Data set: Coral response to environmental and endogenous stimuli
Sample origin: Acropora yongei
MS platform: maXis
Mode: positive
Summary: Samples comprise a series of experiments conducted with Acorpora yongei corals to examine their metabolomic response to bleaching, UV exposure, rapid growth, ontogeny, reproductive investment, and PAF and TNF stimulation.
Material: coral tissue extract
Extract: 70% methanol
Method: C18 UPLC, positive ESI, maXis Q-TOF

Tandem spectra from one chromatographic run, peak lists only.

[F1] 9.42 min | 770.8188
major, above 15% of base peak: m/z 158.9654 / 226.9525 / 253.1058 / 294.9419 / 338.2435 / 362.9283 / 430.9121
minor, below 15%: m/z 117.0183 / 184.0689 / 200.9529 / 227.9591 / 295.1080 / 310.9387 / 363.2678 / 363.9319 / 382.8975 / 391.9145 / 413.2686 / 421.9180 / 432.8328 / 457.3164 / 464.8632 / 466.8950 / 498.8233 / 498.8947 / 499.9395 / 526.2322 / 537.3798 / 558.8581 / 559.4651 / 563.8326 / 635.3183 / 690.8422 / 698.7791 / 764.6990 / 768.5948

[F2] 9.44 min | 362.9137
major, above 15% of base peak: m/z 90.9778 / 128.8286 / 129.9900 / 158.9670 / 226.9491 / 227.0347 / 232.0580 / 258.1843 / 274.1735 / 319.1372
minor, below 15%: m/z 360.2209

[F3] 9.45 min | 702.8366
major, above 15% of base peak: m/z 226.9518 / 362.9297 / 430.9080
minor, below 15%: m/z 95.0852 / 158.9615 / 184.0689 / 243.9606 / 252.8748 / 294.9510 / 295.1355 / 295.9532 / 296.0148 / 310.1637 / 310.9283 / 334.8920 / 335.1907 / 343.0886 / 361.3284 / 362.3279 / 378.9280 / 394.3098 / 406.9648 / 413.2722 / 429.8900 / 430.9470 / 483.4535 / 504.7213 / 535.8586 / 544.9076 / 560.4166 / 566.8660 / 570.8674 / 587.4816 / 633.1233 / 645.4564 / 657.4541

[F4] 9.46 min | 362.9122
major, above 15% of base peak: m/z 90.9794 / 158.9637 / 159.9706 / 176.9779 / 195.0582 / 213.0550 / 240.0535 / 242.0464 / 361.1960 / 361.2565

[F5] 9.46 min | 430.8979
major, above 15% of base peak: m/z 133.0896 / 158.9657 / 183.0093 / 226.9550 / 301.1834 / 311.2968 / 387.1619
minor, below 15%: m/z 90.9756 / 140.9606 / 161.1938 / 174.9899 / 192.0624 / 235.1300 / 259.0996 / 267.1246 / 312.2948 / 375.2026 / 393.2632 / 429.3246

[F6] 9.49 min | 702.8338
major, above 15% of base peak: m/z 158.9648 / 226.9541 / 430.9144
minor, below 15%: m/z 111.8473 / 218.9249 / 228.9607 / 235.1329 / 280.8936 / 294.9390 / 296.9981 / 313.3083 / 335.2232 / 347.2256 / 349.1641 / 352.8980 / 361.4417 / 362.0208 / 362.8846 / 362.9305 / 363.9963 / 364.8891 / 367.7687 / 374.3355 / 383.0843 / 386.8210 / 413.2921 / 446.8983 / 467.0023 / 493.2648 / 498.1166 / 498.9209 / 516.8106 / 555.4474 / 602.4858 / 696.4870 / 699.6840

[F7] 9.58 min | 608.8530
major, above 15% of base peak: m/z 158.9634 / 200.9527
minor, below 15%: m/z 113.0606 / 132.9853 / 135.0063 / 197.9815 / 198.9572 / 201.9523 / 226.9531 / 227.9646 / 233.1683 / 248.2183 / 249.1567 / 250.1535 / 251.1428 / 268.9400 / 270.9824 / 288.2046 / 290.1539 / 313.3007 / 317.9678 / 335.2262 / 382.2154 / 404.9113 / 429.0063 / 438.5228 / 440.9600 / 446.8120 / 459.3946 / 482.4026 / 521.1620 / 534.8350 / 549.8182 / 550.8127 / 578.3604 / 607.3256

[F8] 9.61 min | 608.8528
major, above 15% of base peak: m/z 200.9517 / 336.9277
minor, below 15%: m/z 135.0022 / 158.9623 / 163.0715 / 182.0495 / 218.1042 / 221.1184 / 238.9847 / 239.0924 / 251.1340 / 265.9594 / 269.9685 / 270.9807 / 282.0691 / 293.1422 / 310.9353 / 311.0020 / 320.8639 / 321.1170 / 371.1353 / 379.9243 / 383.8918 / 407.8445 / 417.3685 / 441.2914 / 446.9028 / 537.8553 / 553.2596 / 563.2753 / 566.1081 / 573.5286 / 606.3516 / 606.3859 / 606.5133 / 607.2438

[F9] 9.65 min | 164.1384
major, above 15% of base peak: m/z 120.0806 / 134.0974 / 135.1057 / 136.1062 / 148.1142 / 149.1178 / 150.1262
minor, below 15%: m/z 91.0553 / 94.0613 / 119.0734 / 121.0893 / 132.0766 / 135.8496 / 146.0960 / 147.0960 / 149.0941 / 150.1457 / 161.0976 / 162.1223

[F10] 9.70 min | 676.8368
major, above 15% of base peak: m/z 158.9673 / 200.9531 / 226.9540 / 252.8770 / 265.9637 / 310.9320 / 336.9267 / 341.2062 / 441.9129 / 546.3839 / 575.1528 / 586.4863
minor, below 15%: m/z 128.9501 / 219.2100 / 227.9494 / 268.9445 / 268.9620 / 362.9177 / 378.8260 / 404.9264 / 405.0946 / 408.2169 / 411.1897 / 413.2747 / 426.9679 / 446.9096 / 447.2757 / 469.1970 / 498.7772 / 539.2665 / 545.3052 / 545.4121 / 554.8410 / 634.4537 / 660.7676 / 672.7101

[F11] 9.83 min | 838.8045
major, above 15% of base peak: m/z 226.9512 / 228.9515 / 294.9438 / 362.9247 / 430.9127 / 431.9178 / 448.3042 / 498.8988 / 566.8800
minor, below 15%: m/z 200.9496 / 216.0689 / 265.9603 / 297.1316 / 311.9252 / 351.0853 / 376.9311 / 426.1344 / 431.0248 / 440.2210 / 446.9105 / 495.9466 / 500.8898 / 519.8504 / 522.8813 / 532.9685 / 540.8938 / 567.8937 / 588.5520 / 599.9088 / 621.4935 / 634.8784 / 646.7908 / 706.8875 / 745.8456 / 796.8214 / 836.0669

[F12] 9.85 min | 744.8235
major, above 15% of base peak: m/z 107.9665 / 158.9678 / 200.9510 / 226.9540 / 242.9260 / 243.9444 / 268.9257 / 270.9802 / 286.9087 / 294.9398 / 307.1456 / 336.9258 / 357.1482 / 378.9077 / 379.9233 / 430.9194 / 498.9022 / 508.8687 / 514.8887 / 608.3118
minor, below 15%: m/z 137.0559 / 150.1284 / 200.9835 / 238.1112 / 264.9329 / 337.0506 / 367.1692 / 380.9520 / 388.3501 / 406.9718 / 430.8922 / 437.8802 / 451.1822 / 465.2227 / 533.3724 / 692.7932

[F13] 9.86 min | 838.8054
major, above 15% of base peak: m/z 158.9621 / 218.9220 / 226.9525 / 294.9337 / 362.9270 / 430.8561 / 430.9139 / 498.8983 / 566.8920
minor, below 15%: m/z 114.9820 / 129.9854 / 173.0827 / 190.9305 / 193.0814 / 227.9562 / 243.9419 / 259.9107 / 270.9800 / 296.9399 / 298.0280 / 404.9157 / 414.2841 / 430.4183 / 431.9126 / 432.9133 / 465.2066 / 489.9072 / 497.8593 / 499.9070 / 532.8912 / 572.8804 / 574.0099 / 580.8389 / 614.8541 / 650.7659 / 732.8541

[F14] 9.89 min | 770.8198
major, above 15% of base peak: m/z 158.9640 / 226.9537 / 265.9680 / 294.9407 / 336.9310 / 362.9301 / 430.9135 / 498.9033
minor, below 15%: m/z 129.9923 / 135.0054 / 164.0362 / 228.9550 / 243.9420 / 244.9969 / 277.1740 / 294.9818 / 295.9430 / 351.1905 / 362.8547 / 363.9377 / 393.3068 / 413.2723 / 422.8714 / 431.9114 / 432.9367 / 472.9005 / 545.1262 / 567.4255 / 572.8856 / 580.7625 / 594.9727 / 702.8680 / 709.7703 / 745.1733 / 767.4648 / 767.8177

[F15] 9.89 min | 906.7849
major, above 15% of base peak: m/z 150.1288 / 158.9653 / 200.9587 / 226.9553 / 242.9267 / 243.9389 / 295.9430 / 329.2311 / 362.9261 / 379.9167 / 423.1743 / 430.9164 / 472.8918 / 498.9042 / 499.9088 / 566.8788 / 635.8857 / 702.8997 / 726.7255 / 890.6375
minor, below 15%: m/z 292.9311 / 420.8970 / 500.9016 / 501.8909 / 540.8505 / 587.5591 / 608.8733 / 632.8131 / 634.8582 / 676.8589 / 704.7264 / 705.7994 / 851.7302 / 856.9888 / 892.6758 / 904.4819

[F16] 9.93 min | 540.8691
major, above 15% of base peak: m/z 135.0075 / 200.9551 / 233.1869 / 252.8750 / 336.9269
minor, below 15%: m/z 90.9812 / 106.9640 / 132.9839 / 135.0250 / 158.9652 / 179.0995 / 184.8932 / 226.9531 / 243.9448 / 265.9676 / 266.9975 / 267.0625 / 272.8994 / 275.1198 / 280.8935 / 298.9320 / 301.1486 / 320.8492 / 340.0831 / 361.1389 / 423.2514 / 455.4242 / 466.8517 / 467.2990 / 497.2684 / 510.3070 / 516.3491 / 516.8376 / 538.5887 / 539.2952 / 539.3511

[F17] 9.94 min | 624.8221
major, above 15% of base peak: m/z 158.9679 / 159.9730 / 191.1146 / 197.9762 / 200.9543 / 216.9171 / 217.9394 / 218.9160 / 223.0934 / 226.9509 / 232.1093 / 252.8808 / 265.9806 / 268.9456 / 284.8930 / 285.9458 / 293.1214 / 321.2308 / 343.2615 / 399.2209 / 421.8973 / 486.9819 / 534.8266 / 623.1968
minor, below 15%: m/z 243.9448 / 244.9280 / 284.9244 / 286.9058 / 336.9358 / 350.0608 / 353.8129 / 353.9365 / 376.2477 / 448.3170 / 615.8409 / 621.5137

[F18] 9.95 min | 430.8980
major, above 15% of base peak: m/z 158.9652 / 226.9515
minor, below 15%: m/z 91.0210 / 96.0558 / 129.9874 / 158.0229 / 159.9652 / 176.9801 / 193.0726 / 204.9870 / 227.9586 / 229.2465 / 258.9292 / 294.9501 / 311.2855 / 312.3026 / 313.2972 / 373.1921 / 392.9702 / 402.8549 / 428.2878 / 429.2578 / 429.3287

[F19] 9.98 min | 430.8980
major, above 15% of base peak: m/z 158.9641 / 226.9506 / 429.3096
minor, below 15%: m/z 90.9773 / 159.0954 / 159.1994 / 159.9777 / 161.0169 / 184.8987 / 220.1540 / 222.8582 / 227.9555 / 239.1871 / 246.0719 / 257.0751 / 271.1461 / 312.2975 / 362.2510 / 364.2082 / 371.1524 / 374.1730 / 429.3690

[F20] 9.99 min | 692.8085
major, above 15% of base peak: m/z 158.9636 / 166.0580 / 200.9564 / 217.9420 / 226.9509 / 227.9706 / 243.9474 / 285.9352 / 306.9118 / 321.1268 / 336.9256 / 352.8972 / 362.9294 / 379.9193 / 389.3175 / 404.9158 / 425.1443 / 478.8625 / 490.4478
minor, below 15%: m/z 97.1021 / 159.9677 / 174.0141 / 218.9214 / 272.9120 / 353.9096 / 354.9099 / 389.8596 / 401.9406 / 435.9010 / 474.9308 / 481.8955 / 519.1376 / 547.8646 / 564.4125 / 566.8122 / 690.6240

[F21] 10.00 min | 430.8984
major, above 15% of base peak: m/z 158.9655 / 226.9532 / 311.2962
minor, below 15%: m/z 90.9755 / 107.9687 / 136.1163 / 150.1236 / 158.9099 / 161.1960 / 162.0208 / 228.1541 / 238.0437 / 263.1544 / 312.3083 / 313.2939 / 393.2743 / 413.2228 / 428.3069 / 429.1715 / 429.3058 / 429.3234 / 429.3298

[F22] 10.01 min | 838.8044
major, above 15% of base peak: m/z 226.9507 / 294.9424 / 336.9284 / 362.9253 / 364.9305 / 393.2545 / 411.1743 / 430.9130 / 434.3737 / 446.8851 / 498.8979 / 536.8024 / 540.8815 / 565.3070 / 566.8951
minor, below 15%: m/z 107.9666 / 158.9659 / 174.0852 / 227.9507 / 265.9544 / 269.1347 / 348.0118 / 404.9130 / 420.8960 / 426.9645 / 430.7768 / 432.9127 / 441.0397 / 443.9450 / 492.7516 / 500.9182 / 554.3404 / 634.9029 / 637.8680 / 706.8343 / 747.4985

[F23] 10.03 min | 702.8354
major, above 15% of base peak: m/z 226.9532 / 362.9273
minor, below 15%: m/z 127.1263 / 158.9635 / 194.0891 / 206.8922 / 216.9328 / 217.0941 / 227.0001 / 227.9559 / 243.9385 / 266.9649 / 276.9846 / 277.1801 / 282.9518 / 292.9816 / 294.9385 / 295.1624 / 298.9044 / 303.1584 / 361.8918 / 363.9195 / 370.2075 / 385.1708 / 404.9353 / 430.9144 / 449.9069 / 473.4278 / 587.4471 / 599.4509 / 641.5228 / 646.7808 / 650.8768 / 660.8152 / 672.8303 / 700.9791

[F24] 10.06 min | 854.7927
major, above 15% of base peak: m/z 226.9525 / 269.9554 / 362.9251 / 393.2988 / 404.9159 / 411.2155 / 430.9171 / 438.1573 / 447.9132 / 466.9383 / 469.9146 / 487.9711 / 489.2821 / 498.9059 / 511.9364 / 512.9456 / 516.9514 / 566.9039 / 582.8668 / 583.8822 / 647.5531 / 650.8639 / 718.7535 / 718.8622 / 782.7401 / 786.8563 / 787.9547
minor, below 15%: m/z 242.9297 / 514.8920 / 514.9849 / 558.8725 / 576.8793 / 719.8463 / 723.5956 / 737.7706 / 757.9178

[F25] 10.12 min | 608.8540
major, above 15% of base peak: m/z 135.0101 / 158.9646 / 200.9576 / 226.9518 / 266.9778 / 268.9406 / 270.9801 / 271.1170 / 280.1234 / 281.9517 / 336.9291 / 338.9395 / 338.9682 / 404.9186 / 472.8949 / 493.8569 / 559.3044 / 560.0059 / 575.3831 / 606.3966
minor, below 15%: m/z 129.9898 / 227.9408 / 230.9312 / 261.2114 / 265.9631 / 280.8951 / 292.8760 / 330.2604 / 404.9552 / 405.9170 / 406.9882 / 474.9445 / 551.4440 / 564.2809 / 578.2844 / 605.4590

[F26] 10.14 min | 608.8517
major, above 15% of base peak: m/z 200.9530 / 226.9549 / 265.9716 / 336.9276 / 540.9375
minor, below 15%: m/z 133.9910 / 144.9292 / 158.9624 / 183.0629 / 201.9583 / 202.9494 / 204.0708 / 208.0044 / 227.9559 / 235.1359 / 242.9325 / 268.9326 / 268.9619 / 270.9762 / 294.9402 / 301.2038 / 342.0567 / 362.9299 / 367.0552 / 369.9051 / 395.1594 / 404.9183 / 405.8329 / 449.9492 / 470.3454 / 527.5610 / 534.8541 / 548.8209 / 560.5148 / 575.3499 / 605.5131

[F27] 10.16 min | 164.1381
major, above 15% of base peak: m/z 120.0796 / 134.0975 / 135.1041 / 136.1070 / 148.1125 / 149.1212
minor, below 15%: m/z 92.0090 / 96.0772 / 106.0621 / 107.0750 / 108.0761 / 121.0872 / 122.0988 / 132.0832 / 135.0409 / 137.1001 / 144.0821 / 146.0981 / 147.1053 / 150.1210

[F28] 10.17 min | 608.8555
major, above 15% of base peak: m/z 200.9540 / 226.9545 / 336.9261
minor, below 15%: m/z 158.9598 / 176.9297 / 181.0915 / 202.9623 / 249.9205 / 250.1817 / 265.9613 / 268.9582 / 271.0445 / 277.9023 / 279.1279 / 310.9273 / 320.8733 / 333.9301 / 335.0621 / 336.8823 / 340.8535 / 341.0189 / 362.9276 / 375.8571 / 404.9025 / 406.8831 / 423.1646 / 430.9208 / 440.1159 / 448.3203 / 471.3248 / 473.1758 / 533.1974 / 538.8232 / 543.2996 / 606.3527 / 606.4231

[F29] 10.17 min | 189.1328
major, above 15% of base peak: m/z 128.9637 / 134.0967 / 146.0933 / 149.1195 / 160.1212 / 175.1395
minor, below 15%: m/z 97.9157 / 106.9065 / 108.9073 / 115.0585 / 118.0666 / 118.9657 / 121.0828 / 130.0645 / 132.9606 / 134.1682 / 135.0960 / 145.0871 / 150.1168 / 161.1225 / 189.1329

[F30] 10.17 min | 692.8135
major, above 15% of base peak: m/z 216.9260 / 226.9532 / 227.9555 / 270.9834 / 294.9452 / 313.1631 / 336.9282 / 360.2197 / 540.8694
minor, below 15%: m/z 197.0779 / 218.9211 / 230.9278 / 243.9411 / 249.0717 / 283.9799 / 285.9420 / 286.9625 / 322.3011 / 361.2743 / 394.2966 / 394.9331 / 404.9185 / 406.9594 / 441.9424 / 443.2235 / 467.2722 / 473.8384 / 502.8874 / 507.8632 / 518.9153 / 591.3112 / 608.3408 / 623.8663 / 676.8823 / 689.5435 / 690.4870

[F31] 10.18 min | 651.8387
major, above 15% of base peak: m/z 107.9651 / 135.0114 / 158.9611 / 200.9523 / 226.9514 / 233.1651 / 242.9298 / 245.9938 / 270.1180 / 288.8975 / 290.1639 / 310.9238 / 312.8357 / 378.9300 / 379.9114 / 443.7642 / 445.3335 / 453.8828 / 469.3480 / 530.8792 / 537.4382 / 547.4872 / 587.8416 / 590.8079
minor, below 15%: m/z 174.9538 / 237.1538 / 243.9403 / 294.9412 / 326.2755 / 342.9216 / 363.9346 / 393.2935 / 422.8821 / 448.0633 / 477.2408 / 556.7836

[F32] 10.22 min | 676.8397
major, above 15% of base peak: m/z 158.9650 / 200.9515 / 226.9494 / 228.9573 / 268.9406 / 268.9625 / 269.9906 / 336.9245 / 337.9865 / 354.0482 / 362.9244 / 379.9122 / 393.3016 / 401.9459 / 404.9143 / 406.9507 / 446.8091 / 472.9000 / 538.8188 / 539.3502 / 605.4485 / 611.4227 / 651.8765
minor, below 15%: m/z 269.9579 / 270.9768 / 318.1452 / 338.9337 / 340.1853 / 405.9125 / 430.9195 / 457.2600 / 474.9092 / 498.8799 / 498.9154 / 582.8729 / 662.1707

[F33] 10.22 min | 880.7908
major, above 15% of base peak: m/z 158.9649 / 200.9562 / 226.9510 / 239.7877 / 269.9579 / 311.9319 / 362.9238 / 430.9176 / 457.8305 / 469.9277 / 472.9079 / 608.8792 / 609.8490 / 610.2521 / 673.8984 / 676.9382 / 741.2808 / 743.5095 / 746.8429 / 813.8651 / 819.8203 / 878.7840
minor, below 15%: m/z 231.0580 / 270.9856 / 379.9077 / 381.2938 / 383.3134 / 473.6567 / 474.9353 / 566.8786 / 676.8499 / 713.8884 / 744.8829 / 779.5117 / 787.8351 / 812.8264

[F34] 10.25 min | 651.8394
major, above 15% of base peak: m/z 107.9660 / 132.9932 / 158.9660 / 165.0956 / 197.0701 / 200.9642 / 201.9557 / 216.9155 / 226.9506 / 230.9315 / 242.9258 / 242.9628 / 243.9386 / 249.1436 / 263.1614 / 278.1852 / 309.1691 / 329.2237 / 377.0089 / 377.2949 / 378.8947 / 406.9486 / 449.3631 / 515.7709 / 519.4111 / 593.8127 / 620.4232 / 649.4060 / 649.4686
minor, below 15%: m/z 173.1415 / 294.9406 / 344.8676 / 395.8960 / 429.2135 / 449.1733 / 583.8212

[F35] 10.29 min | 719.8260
major, above 15% of base peak: m/z 158.9638 / 169.0284 / 174.9502 / 175.9546 / 200.9514 / 226.9529 / 242.9466 / 243.9443 / 265.9643 / 268.9586 / 294.9337 / 310.9332 / 311.9393 / 336.9238 / 362.9299 / 378.9118 / 379.9294 / 381.2943 / 446.9088 / 462.8696 / 543.4351 / 600.8599 / 716.5367
minor, below 15%: m/z 189.0950 / 222.1194 / 227.9559 / 244.9809 / 347.1587 / 362.3008 / 447.3019 / 448.8986 / 601.0696 / 644.5709 / 689.8531 / 704.0966 / 717.5680

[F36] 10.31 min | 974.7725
major, above 15% of base peak: m/z 155.0479 / 205.0560 / 226.9525 / 227.9593 / 243.9389 / 270.9733 / 297.9079 / 301.2492 / 336.9225 / 345.1302 / 362.9239 / 404.9119 / 413.2722 / 430.9153 / 431.9161 / 431.9516 / 432.9532 / 494.8888 / 498.9007 / 560.8455 / 564.4474 / 566.8850 / 566.9514 / 588.3214 / 634.8861 / 685.4653 / 702.8693 / 703.9023 / 765.5416 / 854.7237 / 862.8595 / 936.7315
minor, below 15%: m/z 465.2068 / 568.9149 / 710.8203 / 786.8489

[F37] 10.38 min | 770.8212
major, above 15% of base peak: m/z 158.9660 / 200.9512 / 226.9525 / 294.9442 / 362.9260 / 430.9173
minor, below 15%: m/z 132.9816 / 135.0066 / 183.0603 / 217.0883 / 226.9985 / 227.9546 / 228.9540 / 243.9386 / 265.9807 / 326.8985 / 362.8656 / 383.2127 / 404.9154 / 413.2718 / 414.0651 / 430.9612 / 432.9071 / 447.8958 / 498.8921 / 524.8221 / 559.4366 / 561.3588 / 566.8921 / 590.8431 / 600.8455 / 613.8917 / 621.4245 / 692.7995 / 702.4186 / 702.8671

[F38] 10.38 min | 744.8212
major, above 15% of base peak: m/z 158.9647 / 200.9538 / 226.9553 / 232.9104 / 264.9430 / 276.9417 / 294.9388 / 311.2860 / 326.8938 / 327.0820 / 336.9249 / 362.9176 / 404.9189 / 411.1827 / 420.8801 / 430.9126 / 472.9003 / 493.8882 / 503.3983 / 515.8835 / 540.9025 / 546.5249 / 562.3022 / 572.3085 / 589.0981 / 639.7197 / 694.8334 / 697.7217
minor, below 15%: m/z 236.1380 / 405.9252 / 439.1405 / 447.9001 / 447.9295 / 486.4156 / 498.1831 / 502.8582

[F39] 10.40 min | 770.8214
major, above 15% of base peak: m/z 158.9683 / 226.9523 / 294.9397 / 362.9246 / 430.9212
minor, below 15%: m/z 135.0017 / 197.9787 / 227.9562 / 244.9712 / 257.9247 / 270.9791 / 296.9495 / 301.0515 / 343.0471 / 355.1538 / 363.1911 / 363.9233 / 393.2898 / 413.2693 / 414.8382 / 428.8827 / 431.9255 / 464.8793 / 498.9135 / 500.2232 / 508.1371 / 540.8858 / 542.8640 / 618.8067 / 632.8713 / 667.8520 / 702.4913 / 702.8606 / 746.8887 / 767.5175 / 767.7104

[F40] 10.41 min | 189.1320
major, above 15% of base peak: m/z 134.0964 / 149.1213 / 150.1220 / 160.1112 / 173.1100
minor, below 15%: m/z 100.9560 / 103.0585 / 118.9658 / 121.0828 / 130.0668 / 133.0827 / 135.1001 / 146.1054 / 148.1137 / 159.0829 / 172.1160 / 174.1087 / 174.1310
